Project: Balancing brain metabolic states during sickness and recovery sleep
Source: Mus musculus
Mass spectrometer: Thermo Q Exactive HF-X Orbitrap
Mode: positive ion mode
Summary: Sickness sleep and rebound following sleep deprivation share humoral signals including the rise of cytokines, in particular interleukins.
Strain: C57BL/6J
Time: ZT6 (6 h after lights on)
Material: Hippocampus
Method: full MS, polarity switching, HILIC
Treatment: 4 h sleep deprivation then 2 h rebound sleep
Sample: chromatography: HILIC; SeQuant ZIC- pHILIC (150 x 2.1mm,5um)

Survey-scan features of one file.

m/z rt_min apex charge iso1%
171.1128 17.37 2.7e6 - -
132.1019 17.37 2.2e6 - -
212.1023 17.38 3.5e5 - -
136.0618 17.44 2.0e6 - -
135.1015 17.46 2.9e6 - -
132.1019 17.46 2.2e6 - -
98.9841 17.52 1.2e6 - -
194.0845 17.57 4.1e6 - -
122.0811 17.57 2.4e6 - -
158.9607 17.63 2.3e6 - -
212.0891 17.63 4.0e5 - -
352.9223 17.63 3.2e5 - -
119.0855 17.69 3.6e5 - -
130.0499 17.72 3.3e6 - -
176.9902 17.72 5.7e5 - -
352.9450 17.72 3.0e5 - -
217.1796 17.74 3.1e5 - -
196.0019 17.76 4.3e5 - -
176.9738 17.78 1.4e6 - -
212.0983 17.78 1.1e6 - -
194.0007 17.78 6.8e5 - -
176.9667 17.82 6.0e5 - -
212.0890 17.82 4.1e5 - -
132.1019 17.87 2.3e6 - -
194.0845 17.89 4.9e6 - -
135.1015 17.89 3.2e6 - -
136.0618 17.89 2.2e6 - -
199.9871 17.89 1.1e6 - -
214.0990 17.89 4.3e5 - -
171.1127 17.91 2.8e6 - -
212.1010 17.91 4.8e5 - -
122.0811 17.97 2.7e6 - -
130.0499 18.00 3.9e6 - -
135.1015 18.00 3.1e6 - -
124.0968 18.00 2.4e6 - -
176.9903 18.00 5.3e5 - -
212.0896 18.00 4.3e5 - -
111.0804 18.00 3.9e5 - -
176.9666 18.02 6.1e5 - -
173.0808 18.06 8.7e5 - -
98.9841 18.08 1.2e6 - -
122.0811 18.12 2.4e6 - -
124.0968 18.14 2.1e6 - -
136.0216 18.19 1.4e6 - -
135.1015 18.23 3.1e6 - -
152.1281 18.23 1.8e6 - -
212.0892 18.23 4.1e5 - -
352.9227 18.23 3.2e5 - -
114.0662 18.25 4.6e6 - -
212.1193 18.25 3.8e5 - -
177.9745 18.27 8.6e5 - -
124.0968 18.29 2.4e6 - -
199.1691 18.29 8.8e5 - -
728.8064 18.29 4.7e5 - -
129.1273 18.29 3.1e5 - -
176.9521 18.31 5.3e5 - -
129.0909 18.32 9.8e5 1 9
352.9476 18.32 3.3e5 - -
194.0845 18.36 4.9e6 - -
104.0705 18.36 4.7e6 - -
132.1019 18.36 2.4e6 - -
176.9666 18.36 6.1e5 - -
212.0896 18.36 5.1e5 - -
352.9230 18.36 3.4e5 - -
195.0011 18.40 3.9e5 - -
176.9675 18.42 5.1e5 - -
536.8843 18.42 4.0e5 - -
904.7713 18.42 3.5e5 - -
704.8623 18.44 2.0e6 - -
352.9229 18.44 3.3e5 - -
130.0499 18.46 4.1e6 - -
122.0811 18.46 2.6e6 - -
124.0968 18.46 2.5e6 - -
369.9613 18.46 8.4e5 - -
101.0597 18.46 7.8e5 - -
79.0212 18.46 6.3e5 - -
113.0596 18.46 3.9e5 - -
220.1819 18.47 3.7e5 - -
158.9606 18.49 2.6e6 - -
353.9380 18.49 9.9e5 - -
176.9896 18.49 5.4e5 - -
530.9029 18.49 3.2e5 - -
529.9021 18.49 3.0e5 - -
393.9195 18.51 4.0e5 - -
212.0901 18.53 5.2e5 - -
352.9469 18.53 2.9e5 - -
552.8442 18.55 1.5e6 - -
880.8261 18.55 6.8e5 - -
194.0844 18.59 4.2e6 - -
135.1015 18.59 3.2e6 - -
130.0498 18.64 3.3e6 - -
114.0661 18.66 4.3e6 - -
171.1127 18.66 3.1e6 - -
104.0705 18.68 4.5e6 - -
194.0844 18.68 4.5e6 1 8
132.1018 18.68 2.3e6 - -
217.9977 18.70 3.7e6 - -
239.1388 18.70 2.8e6 - -
213.0947 18.70 3.3e5 - -
86.0600 18.74 1.4e6 - -
376.8927 18.74 1.1e6 - -
118.0861 18.76 5.5e6 - -
552.8566 18.76 1.5e6 - -
550.8681 18.76 7.4e5 1 21
354.9389 18.78 9.5e5 - -
728.8224 18.78 5.4e5 - -
176.9530 18.78 4.5e5 - -
88.2322 18.78 4.2e5 - -
88.2331 18.78 3.0e5 - -
411.9174 18.81 3.7e5 - -
143.1067 18.83 1.5e6 - -
176.9675 18.83 6.8e5 - -
259.9661 18.83 6.8e5 - -
157.1223 18.83 6.0e5 1 9
212.0902 18.83 5.0e5 - -
352.9476 18.83 3.0e5 - -
374.9045 18.85 3.9e5 - -
176.9897 18.87 5.2e5 - -
104.0705 18.93 4.3e6 - -
114.0661 18.93 4.2e6 - -
135.1015 18.93 3.1e6 - -
235.9662 18.93 1.4e6 - -
98.9841 18.93 1.1e6 - -
127.0753 18.93 5.4e5 - -
176.9904 18.93 5.2e5 - -
118.0861 18.94 5.6e6 - -
212.0997 18.94 4.3e5 - -
394.8909 18.96 7.6e5 - -
176.9757 18.96 6.1e5 - -
194.0011 18.96 3.6e5 - -
118.0861 19.02 5.1e6 - -
136.0618 19.04 2.1e6 - -
104.0706 19.08 4.4e6 - -
212.0903 19.08 4.6e5 - -
236.9378 19.08 4.2e5 - -
574.8260 19.08 3.9e5 - -
253.9643 19.08 3.0e5 - -
130.0499 19.10 4.1e6 - -
115.0753 19.10 1.1e6 - -
119.0395 19.10 5.0e5 - -
176.0554 19.11 1.5e6 1 5
123.0403 19.11 4.3e5 - -
158.0448 19.11 3.3e5 - -
212.0891 19.13 3.9e5 - -
143.0396 19.17 4.3e5 - -
122.0811 19.19 2.5e6 - -
254.9482 19.19 5.6e5 - -
236.9089 19.19 3.5e5 - -
220.9350 19.21 8.6e5 - -
276.9303 19.27 6.2e5 - -
276.1957 19.29 5.8e6 1 16
488.3942 19.29 4.3e6 1 27
223.0636 19.29 9.7e5 - -
234.1852 19.29 7.3e5 1 17
161.0961 19.29 7.1e5 1 12
194.1175 19.29 4.7e5 - -
201.1485 19.29 3.8e5 - -
355.2840 19.30 5.0e6 1 20
327.2528 19.30 4.6e6 1 16
132.1019 19.30 2.7e6 - -
228.1958 19.30 1.2e6 1 14
680.4797 19.30 4.7e5 1 55
310.3101 19.30 4.4e5 - -
275.1752 19.30 3.7e5 - -
282.2790 19.30 3.5e5 - -
220.1332 19.30 3.4e5 - -
447.3466 19.30 3.2e5 - -
544.4569 19.32 5.4e6 1 35
663.4531 19.32 1.6e6 1 47
247.1804 19.32 1.6e6 1 12
383.3152 19.32 1.4e6 1 24
233.1899 19.32 1.3e6 1 17
250.1801 19.32 7.3e5 - -
224.2008 19.32 7.0e5 1 19
191.0856 19.32 5.4e5 - -
200.2008 19.32 4.8e5 - -
419.3152 19.32 4.6e5 1 26
228.2322 19.32 4.5e5 - -
249.1960 19.32 4.4e5 - -
284.2945 19.32 3.8e5 - -
549.4124 19.32 3.1e5 - -
537.3549 19.32 3.0e5 1 38
647.4583 19.34 1.8e6 1 48
572.4881 19.34 1.0e6 1 41
219.0474 19.34 4.7e5 - -
236.0739 19.34 4.3e5 - -
172.1696 19.34 3.1e5 - -
205.1588 19.34 3.1e5 - -
144.9822 19.38 2.1e6 - -
250.9877 19.38 1.1e6 - -
268.0142 19.38 3.6e5 - -
311.1639 19.38 3.4e5 - -
146.9804 19.40 9.5e5 - -
122.0964 19.40 5.8e5 - -
128.1070 19.44 4.2e6 - -
195.1128 19.48 4.4e5 - -
194.0846 19.55 2.0e6 - -
88.0757 19.71 6.3e6 - -
202.1801 19.74 4.9e5 1 13
902.8161 19.84 1.3e6 1 62
